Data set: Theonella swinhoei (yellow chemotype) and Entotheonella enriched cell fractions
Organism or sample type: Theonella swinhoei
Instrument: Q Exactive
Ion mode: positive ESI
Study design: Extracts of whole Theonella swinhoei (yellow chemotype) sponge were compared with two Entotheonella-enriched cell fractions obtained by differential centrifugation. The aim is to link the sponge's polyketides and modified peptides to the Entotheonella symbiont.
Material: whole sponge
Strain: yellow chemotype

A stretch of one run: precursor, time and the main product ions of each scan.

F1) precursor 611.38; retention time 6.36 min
133.086/48
149.045/11
167.055/22
177.112/13
179.107/9
197.117/13
221.084/10
225.112/36
239.095/52
239.127/12
240.095/13
241.143/20
268.978/10
285.009/88
286.010/25
287.007/14
299.061/58
300.062/19
301.059/11
303.020/10
344.976/14
355.070/100
356.070/37
357.068/23
418.995/23
419.995/11
420.992/8
609.283/11

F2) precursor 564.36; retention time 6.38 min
117.091/3
124.081/3
131.070/7
133.086/100
134.089/6
147.102/4
149.096/3
175.075/30
175.097/3
176.079/6
177.112/25
195.102/6
197.117/3
201.091/4
219.102/9
220.105/3
239.128/19
239.149/2
241.144/3
355.174/4
369.190/3
437.236/4
505.262/12
507.243/4
547.312/5

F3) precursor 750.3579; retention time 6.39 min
70.066/100
89.060/22
107.049/13
112.087/20
113.060/18
115.087/12
120.081/29
126.055/13
140.082/35
166.061/13
166.097/24
167.093/10
168.077/11
173.060/22
190.086/26
194.092/24
195.077/10
212.139/15
214.085/12
222.124/12
259.108/22
267.123/13
276.134/12
287.149/10
304.129/21
480.235/11
521.248/12
732.347/16

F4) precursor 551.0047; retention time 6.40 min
117.091/2
124.081/4
131.070/4
133.086/69
134.089/5
145.086/5
163.075/2
167.055/3
167.070/3
173.059/2
175.096/3
177.112/15
181.122/2
197.117/2
225.043/4
225.112/10
239.094/8
240.095/2
283.175/2
295.116/2
299.061/4
341.159/2
549.288/100

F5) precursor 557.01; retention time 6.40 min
131.070/7
133.086/80
134.089/3
135.081/3
153.091/100
154.094/6
175.096/4
177.112/16

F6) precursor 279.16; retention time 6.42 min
72.938/2
81.001/3
90.948/3
109.032/3
113.060/8
116.964/2
118.943/18
131.987/2
136.953/13
149.023/66
150.027/6
158.994/2
160.989/46
161.992/2
177.005/5
179.000/100
180.003/6
197.011/3
226.893/3
230.868/2
277.141/7

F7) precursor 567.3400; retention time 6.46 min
124.081/5
131.070/6
133.086/100
134.089/9
135.081/5
137.096/4
145.086/5
151.112/7
153.091/28
163.075/10
167.070/3
169.049/5
173.060/3
177.112/23
179.107/13
181.086/10
181.122/11
195.102/3
197.117/21
207.101/6
223.096/3
225.112/75
226.116/9
239.128/16
241.143/29
242.147/5
269.138/6
565.260/16

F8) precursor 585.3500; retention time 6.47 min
123.117/3
131.070/6
133.086/85
134.089/7
135.081/3
147.101/5
151.112/9
153.091/100
154.095/9
167.070/3
169.123/3
173.060/11
175.097/4
177.112/20
178.115/2
179.107/18
195.102/2
197.117/49
198.121/8
227.201/8
228.204/2
239.128/8
240.131/5
241.143/71
242.147/11

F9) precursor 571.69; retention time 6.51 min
124.081/2
131.071/7
133.086/100
134.090/5
145.086/7
153.092/8
157.086/5
167.070/16
173.060/5
175.097/2
177.112/19
183.102/4
185.081/14
225.112/7
226.115/2
227.091/2
227.128/6
227.200/2
229.107/22
239.127/5
273.133/7
283.176/2
569.313/9

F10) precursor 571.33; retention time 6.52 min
124.081/4
131.070/7
133.086/100
134.089/7
145.086/5
153.091/7
157.086/8
167.070/22
173.059/4
175.096/3
177.112/20
183.102/4
185.081/18
225.112/8
226.115/6
227.128/12
229.107/26
273.133/8
569.311/12

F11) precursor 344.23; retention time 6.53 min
89.060/17
98.985/100
133.086/12
174.992/37
176.989/8
177.112/2
251.000/5
252.997/3

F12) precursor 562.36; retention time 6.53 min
124.081/5
131.071/7
133.086/100
134.089/4
147.102/8
153.091/3
173.060/40
174.063/5
175.075/62
175.096/3
176.079/8
177.112/28
197.117/4
201.091/8
217.087/9
219.101/21
220.105/3
239.127/4
241.143/5
279.158/3
309.135/3
367.213/3
369.189/8
545.298/3
547.315/7

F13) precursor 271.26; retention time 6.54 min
57.071/5
69.071/2
71.086/7
83.086/3
85.102/4
89.060/2
103.076/3
107.086/3
109.102/2
125.096/2
153.091/31
154.094/3
163.148/3
191.143/8
194.941/2
209.154/100
210.157/16
219.138/3
237.148/30
238.152/5
255.159/79
256.162/13
271.263/4

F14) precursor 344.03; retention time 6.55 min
89.060/11
98.985/100
133.086/9
174.992/38
176.989/8
251.000/5
252.997/3

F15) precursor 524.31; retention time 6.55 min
113.060/34
133.086/59
135.081/6
137.096/6
151.112/8
153.091/11
163.075/12
169.050/6
177.112/14
179.106/14
181.086/14
181.122/15
183.102/5
197.117/23
207.101/7
225.112/100
226.116/15
227.128/9
239.127/5
241.143/25
269.139/6
300.062/4
301.059/6
407.816/4
418.993/5
425.828/10
481.817/5
522.237/8

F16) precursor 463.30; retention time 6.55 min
102.068/2
103.076/5
113.060/2
133.086/10
149.045/4
167.056/8
177.112/2
181.122/3
225.043/3
225.112/5
359.028/28
360.029/10
361.026/8
461.235/100

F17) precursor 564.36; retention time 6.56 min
117.091/3
121.101/3
124.081/3
131.070/6
133.086/100
134.089/6
145.086/2
147.101/6
149.096/3
173.060/4
175.075/41
175.096/3
176.079/5
177.091/3
177.112/24
179.106/3
195.101/6
197.117/4
201.091/5
219.102/14
223.095/3
239.128/24
240.130/2
241.143/3
311.148/3
369.189/5
535.313/3
547.316/5

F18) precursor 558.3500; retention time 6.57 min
131.070/3
133.086/35
134.089/2
153.091/100
154.094/9
167.070/3
171.138/7
173.060/28
177.112/7
197.117/2
217.086/7
239.127/4

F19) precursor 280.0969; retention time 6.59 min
55.935/3
57.071/15
72.938/4
74.953/2
89.940/3
90.948/8
107.951/2
113.060/8
116.948/2
116.964/3
118.943/55
130.979/2
131.987/2
136.953/41
148.990/3
149.023/90
150.027/9
158.994/2
160.990/48
161.992/3
177.005/4
179.000/100
180.003/7
197.011/4
208.883/3
226.894/4
230.868/3

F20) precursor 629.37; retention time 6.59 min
131.070/6
133.086/75
134.089/5
135.081/4
147.101/3
151.112/11
153.091/100
154.094/10
167.070/3
169.122/4
173.060/11
175.096/3
177.112/16
178.116/2
179.107/19
180.110/3
195.101/3
197.117/49
198.120/8
217.086/2
221.139/2
227.200/8
239.128/10
240.131/7
241.143/78
242.147/14
243.122/2
285.169/3

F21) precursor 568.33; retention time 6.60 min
123.117/4
133.086/65
134.089/4
135.081/6
137.096/6
151.112/9
153.091/9
163.075/12
167.070/5
169.050/5
177.112/13
179.107/19
181.086/13
181.122/15
183.101/5
197.117/28
198.121/4
207.101/7
225.112/100
226.116/14
227.128/11
227.201/6
239.128/8
240.131/4
241.143/43
242.147/7
269.138/6
566.264/10

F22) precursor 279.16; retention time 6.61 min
72.938/2
81.001/3
90.948/3
109.032/3
113.060/6
118.943/17
136.953/13
149.023/64
150.027/6
158.994/2
160.989/44
161.992/3
177.005/5
179.000/100
180.002/6
197.011/3
226.893/3
230.868/2
277.141/9

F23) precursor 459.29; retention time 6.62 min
113.060/100
114.063/42
115.065/3
133.086/7
134.089/3

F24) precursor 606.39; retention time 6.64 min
131.070/8
133.086/100
134.090/4
147.102/7
153.091/4
173.060/38
174.063/8
175.076/64
176.079/7
177.112/29
179.106/4
197.118/8
201.091/8
217.086/11
219.102/24
220.105/4
221.138/4
225.042/5
239.094/6
239.127/8
241.143/7
279.159/7
307.155/4
309.132/4
367.213/4
369.191/18
589.322/4
591.341/5

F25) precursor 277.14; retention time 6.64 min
81.001/7
109.032/7
149.023/100
158.974/2
158.994/5
176.985/3
177.005/11
277.141/26

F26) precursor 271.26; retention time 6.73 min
57.071/4
69.071/2
71.086/6
83.086/2
85.102/3
89.060/2
103.076/2
107.086/3
125.096/2
153.091/39
154.094/4
163.148/4
191.143/8
209.154/100
210.157/15
219.138/4
237.148/35
238.152/6
255.159/77
256.162/13
271.263/3

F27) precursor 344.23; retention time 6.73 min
89.060/15
98.985/100
133.086/11
174.992/37
176.989/8
177.112/2
195.102/3
251.000/5
252.997/3

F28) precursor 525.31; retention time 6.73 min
113.060/100
133.086/17
163.075/2
177.112/3
181.086/3
181.122/4
197.118/2
225.112/21
226.116/3
241.144/3

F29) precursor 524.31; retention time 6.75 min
109.102/4
113.060/19
133.086/40
134.089/3
135.081/6
137.096/5
151.112/3
153.091/4
163.075/9
169.050/6
177.112/9
179.107/9
181.086/15
181.122/15
183.102/4
197.117/13
207.102/5
225.112/100
226.115/13
227.093/3
227.128/8
239.127/3
241.143/16
269.138/6
301.060/3
418.995/4
425.827/4
522.239/12

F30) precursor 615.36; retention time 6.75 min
131.071/6
133.086/100
134.089/7
139.075/7
141.055/6
153.091/8
157.086/10
167.070/84
168.074/6
173.060/9
177.112/22
183.101/7
185.081/38
225.112/19
226.115/13
227.128/16
229.107/34
273.133/45
285.009/7
287.007/12
299.061/6
300.062/6
301.059/8
317.160/7
356.070/7
357.067/13
358.068/9
613.341/10

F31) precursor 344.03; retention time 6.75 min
89.060/13
98.985/100
133.086/10
174.992/37
176.989/8
195.102/2
251.000/5
252.997/3

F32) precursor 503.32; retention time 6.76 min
113.060/100
114.063/38
115.065/3
133.086/9
134.089/3

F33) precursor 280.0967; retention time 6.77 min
55.935/3
57.071/17
72.938/4
89.940/3
90.948/8
113.060/8
116.948/2
116.964/3
118.943/49
130.979/3
131.987/2
132.958/2
136.953/36
148.990/3
149.023/100
150.027/10
160.990/43
161.992/3
177.005/4
179.000/88
180.002/6
197.011/3
208.883/3
226.894/4
230.868/3

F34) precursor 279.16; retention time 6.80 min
72.938/2
81.001/3
90.948/3
109.032/3
113.060/6
116.964/2
118.943/18
131.987/2
136.953/13
149.023/65
150.027/6
158.994/2
160.989/45
161.992/3
177.005/5
179.000/100
180.002/6
197.011/4
226.894/3
230.868/2
277.141/9

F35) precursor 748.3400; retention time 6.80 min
166.061/7
173.060/3
190.087/4
211.119/10
259.107/6
267.124/28
268.127/5
276.135/3
285.134/18
286.140/3
287.102/4
295.118/14
304.129/13
313.129/4
355.176/4
502.207/4
504.223/3
521.251/3
588.256/6
669.315/6
672.316/3
687.326/5
697.309/7
714.336/15
715.319/8
730.329/4
732.346/100
748.340/7

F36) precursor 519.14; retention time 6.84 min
113.060/14
131.070/5
133.086/64
149.045/15
167.056/29
167.070/4
173.060/10
174.063/4
175.075/41
177.082/6
177.112/15
181.086/6
195.102/4
201.091/7
219.102/12
225.043/7
239.094/9
239.127/11
281.051/7
299.062/100
300.062/27
301.059/12
309.133/5
344.976/27
345.977/7
346.975/5
359.028/12
360.028/4

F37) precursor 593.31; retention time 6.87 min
133.086/10
149.045/2
167.056/5
177.112/3
181.122/2
221.084/2
225.112/7
239.095/11
240.095/2
268.978/4
285.009/30
286.010/7
287.008/3
293.138/1
299.062/14
300.062/4
301.059/2
303.020/6
304.020/1
344.977/3
355.070/15
356.070/5
357.068/3
369.191/2
373.081/1
418.995/5
419.996/2
593.315/100

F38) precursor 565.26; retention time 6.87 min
131.070/3
133.086/57
134.089/4
149.096/2
151.112/5
173.060/2
175.076/8
176.079/4
177.091/3
177.112/15
179.107/9
195.102/6
197.117/17
219.102/3
223.096/3
225.112/3
237.111/3
239.128/28
240.132/4
241.143/27
283.150/2
309.134/5
311.148/4
535.313/2
547.310/3
549.291/5
563.265/12
565.262/100

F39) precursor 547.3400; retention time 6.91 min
114.063/100
115.065/11
133.086/32
134.089/9
157.086/8
158.089/2
177.112/7

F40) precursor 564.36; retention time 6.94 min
121.101/4
131.070/7
133.086/100
134.089/6
147.102/3
149.096/4
173.060/5
175.075/54
176.079/10
177.091/5
177.112/26
195.102/10
197.117/7
201.091/9
219.102/21
220.104/4
225.112/4
237.112/15
239.128/43
240.131/5
241.143/6
309.133/18
311.148/5
369.189/3
415.195/4
547.285/6
547.304/6
549.286/5

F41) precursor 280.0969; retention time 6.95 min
55.935/2
57.071/16
72.938/4
89.940/3
90.948/8
113.060/6
116.948/2
116.964/3
118.943/55
130.979/3
131.987/3
136.953/40
148.990/3
149.023/95
150.027/10
160.990/49
161.992/3
177.005/4
179.000/100
180.003/7
197.011/3
208.883/2
226.894/4
230.868/2

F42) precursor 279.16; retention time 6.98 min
72.938/2
81.001/3
89.940/2
90.948/3
109.032/4
113.060/5
116.964/2
118.943/18
131.987/2
136.953/14
149.023/72
150.027/7
158.994/2
160.989/46
161.992/3
177.005/5
179.000/100
180.002/6
197.011/3
226.893/3
230.868/2
277.141/2

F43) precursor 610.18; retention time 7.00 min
133.086/64
137.096/8
149.045/8
163.075/11
167.056/14
169.050/9
177.112/17
179.107/9
181.087/9
181.122/29
197.117/15
225.043/7
225.112/100
239.095/44
239.127/19
240.095/9
241.144/27
268.978/8
269.138/10
285.009/70
286.009/16
299.062/47
300.062/11
344.977/11
355.069/83
356.070/27
357.068/12
418.995/16

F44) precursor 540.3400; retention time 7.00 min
113.060/57
114.063/4
123.117/3
133.086/28
151.112/11
153.091/4
167.055/7
167.070/3
169.052/3
169.122/4
177.091/4
177.112/8
179.107/23
195.102/14
197.117/74
198.121/9
225.112/4
227.201/5
239.128/46
240.131/9
241.143/100
242.147/16
299.062/14
300.062/11
301.059/18
302.059/5
346.974/5
495.834/3

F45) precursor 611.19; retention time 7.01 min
133.086/49
135.081/7
137.096/7
163.075/11
167.056/11
169.049/10
177.112/11
179.106/8
181.086/9
181.122/26
197.117/12
225.112/100
226.115/10
239.095/30
239.127/13
241.143/18
269.138/10
285.009/48
286.010/13
287.007/8
299.061/30
300.062/9
344.977/7
355.070/54
356.071/19
357.068/13
418.995/11
609.288/26

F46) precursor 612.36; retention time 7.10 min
133.086/30
163.075/14
167.056/22
179.107/12
181.086/16
197.117/14
221.084/10
225.112/100
226.116/13
227.128/14
239.095/50
240.096/14
241.143/23
268.977/10
285.009/78
286.010/28
287.007/20
299.061/54
300.062/19
301.059/15
303.020/9
344.976/13
355.070/83
356.070/42
357.068/30
418.995/19
419.996/11
610.291/36

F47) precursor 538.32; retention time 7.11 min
113.060/13
133.086/15
149.045/14
151.112/5
167.056/32
177.091/4
179.107/11
195.102/14
197.117/39
223.064/8
225.043/6
239.095/9
239.127/44
240.131/7
241.143/52
281.050/9
299.061/100
300.062/40
301.059/24
344.976/20
345.977/9
346.974/6
359.028/11
360.029/5
361.025/4
415.037/9
416.037/6
417.035/5

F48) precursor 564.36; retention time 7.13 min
131.071/7
133.086/100
134.089/7
149.096/4
167.070/3
173.060/4
175.076/58
176.079/9
177.082/4
177.091/4
177.112/25
178.092/6
179.070/4
193.122/4
195.102/11
197.117/5
201.091/9
219.102/21
220.105/4
223.096/3
237.112/8
239.128/47
240.131/5
241.143/5
309.134/9
311.149/9
547.316/7
549.289/4

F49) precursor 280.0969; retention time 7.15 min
55.935/3
57.071/18
72.938/4
89.940/3
90.948/8
107.951/2
113.060/6
116.964/3
118.943/51
130.979/3
131.987/2
136.953/43
148.991/3
149.023/100
150.027/10
160.990/45
161.992/3
177.005/4
179.000/99
180.003/7
197.011/3
208.883/3
226.894/5
230.868/3

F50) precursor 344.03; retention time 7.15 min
89.060/16
98.985/100
106.052/3
133.086/12
174.992/38
176.989/8
177.112/2
251.000/5
252.997/3

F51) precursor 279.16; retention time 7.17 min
72.938/3
81.001/5
89.940/2
90.948/3
109.032/5
113.060/6
118.943/19
131.987/2
136.953/13
149.023/100
150.027/10
158.994/2
160.990/42
161.992/2
167.034/2
176.984/2
177.005/5
179.000/98
180.003/6
197.011/4
208.883/3
226.894/4
230.868/3
